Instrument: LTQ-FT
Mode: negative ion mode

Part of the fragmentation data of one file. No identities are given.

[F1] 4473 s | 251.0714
79.9841(25)
84.9645(39)
105.1329(51)
123.1517(51)
124.9155(137)
143.0471(48)
149.0556(111)
152.9080(42)
160.9263(40)
179.1266(136)
180.1814(122)
183.0633(344)
193.1024(67)
194.1154(108)
207.2172(999)
208.1338(125)
209.2475(26)
214.9011(407)
222.1931(227)
223.1638(550)
233.1582(162)
235.2693(44)

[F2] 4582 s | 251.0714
94.9819(25)
107.8994(24)
160.9730(91)
168.9978(88)
178.2227(38)
179.2173(21)
181.0756(40)
182.8824(91)
189.1181(22)
193.1577(33)
194.0066(22)
205.1170(41)
209.2446(270)
212.8909(94)
214.9309(999)
220.9978(104)
222.0103(222)
223.2226(647)
224.0266(27)
228.9188(36)
233.0462(357)
235.9813(25)

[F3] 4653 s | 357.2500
171.1773(21)
185.1862(20)
215.2293(23)
229.1523(14)
241.1138(14)
261.1512(19)
267.8744(13)
271.2437(49)
273.2286(11)
287.1491(42)
295.3160(13)
297.2243(32)
299.2664(12)
311.1071(12)
313.3808(48)
319.2264(13)
320.9819(26)
322.0684(30)
323.3434(137)
339.2538(999)
340.1781(19)
341.3704(179)

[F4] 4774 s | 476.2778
214.0212(15)
279.2937(999)

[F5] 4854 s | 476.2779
196.0542(21)
214.1525(14)
279.2935(999)
280.2723(225)

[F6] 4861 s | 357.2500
185.0034(17)
200.9553(11)
215.0262(16)
229.1611(10)
243.0754(23)
255.2034(11)
257.2122(10)
269.2818(14)
271.1219(51)
283.2639(15)
285.2546(67)
287.3255(14)
295.2279(29)
297.3663(161)
299.1828(27)
301.1785(12)
311.2581(16)
313.2874(25)
315.2408(21)
323.3289(169)
339.2533(999)
341.2996(110)

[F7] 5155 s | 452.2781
196.0936(15)
214.1480(11)
255.2715(999)

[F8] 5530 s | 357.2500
171.0177(26)
187.1059(28)
200.9081(38)
215.1869(25)
229.2155(20)
243.1190(67)
255.3052(20)
257.2194(38)
263.3288(31)
271.1376(78)
273.3122(22)
283.2661(24)
285.2892(83)
297.1818(81)
299.3384(55)
301.2321(34)
313.2428(40)
315.1964(69)
321.2235(21)
323.2615(122)
339.2577(999)
341.2318(323)

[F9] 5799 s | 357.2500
171.0418(30)
185.0299(23)
215.0915(24)
227.2501(15)
229.2211(49)
243.1930(53)
257.2621(84)
263.2325(23)
269.2710(28)
271.3318(67)
277.2437(16)
283.1298(37)
297.3005(121)
299.3108(43)
301.0576(24)
313.1062(38)
319.2966(21)
321.2292(36)
325.3907(16)
339.2576(999)
339.8661(31)
341.4229(199)

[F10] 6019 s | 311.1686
169.9331(88)
183.0065(999)
184.0023(124)
196.9961(363)
198.1029(125)
198.9885(13)
211.0202(95)
212.1181(41)
225.1013(55)
226.1733(39)
239.2198(50)
240.1599(29)
241.2418(11)
253.1445(17)
267.2737(25)
293.1232(60)

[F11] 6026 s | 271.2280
225.2230(999)
253.2624(52)

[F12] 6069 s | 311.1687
170.0723(42)
183.0046(999)
183.9842(106)
197.0237(924)
198.0274(156)
199.1135(10)
211.0624(31)
212.0633(23)
225.0911(25)
226.0492(35)
239.0609(41)
240.0093(46)
247.2643(99)
253.2969(36)
254.2044(19)
267.2248(20)
293.2534(31)

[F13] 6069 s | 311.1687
170.0679(66)
183.0042(999)
184.0060(191)
184.9889(42)
197.0127(923)
198.0118(296)
199.0236(41)
211.1534(42)
212.1039(28)
225.0941(29)
226.0863(42)
239.1417(46)
240.1153(35)
241.2197(17)
247.2147(98)
253.1896(31)
254.1630(33)
267.2502(13)
293.2967(22)
294.1653(11)
